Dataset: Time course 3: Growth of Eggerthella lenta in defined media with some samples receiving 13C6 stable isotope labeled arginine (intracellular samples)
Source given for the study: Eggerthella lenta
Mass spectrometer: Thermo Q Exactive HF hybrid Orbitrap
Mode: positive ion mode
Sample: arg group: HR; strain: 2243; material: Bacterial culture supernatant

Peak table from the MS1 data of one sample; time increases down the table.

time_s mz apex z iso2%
642 197.1682 6.3e4 - -
644 214.1500 2.9e5 - -
644 230.8903 5.5e4 - -
644 195.1224 4.5e4 - -
645 113.9639 2.4e5 - -
645 198.1814 1.6e5 - -
645 214.0264 6.3e4 - -
645 78.0422 6.2e4 - -
645 158.0363 5.4e4 - -
645 214.1294 7.5e4 - -
645 298.8781 5.3e4 - -
647 215.1052 1.3e5 - -
647 215.1033 1.0e5 - -
647 197.1680 7.7e4 - -
647 213.9754 7.0e4 - -
647 142.9622 7.0e4 - -
647 214.1328 6.2e4 - -
647 215.0349 5.4e4 - -
647 200.1641 4.3e4 - -
647 154.1228 4.3e4 - -
647 90.0551 5.7e5 - -
647 86.0602 3.0e5 - -
647 74.0602 2.7e5 - -
647 105.0449 2.2e5 - -
647 214.1376 9.7e4 - -
647 214.0536 8.1e4 - -
647 76.0394 7.8e4 - -
647 196.1837 6.2e4 - -
647 196.1526 6.0e4 - -
647 195.1237 6.0e4 - -
648 70.0653 2.4e5 - -
649 214.1262 8.0e4 - -
649 198.1743 5.5e4 - -
649 197.1684 7.9e4 - -
650 214.1399 5.9e4 - -
650 114.0664 1.7e5 - -
650 198.1815 1.5e5 - -
650 103.0543 4.4e4 - -
651 60.0446 5.5e5 - -
651 70.0653 2.6e5 - -
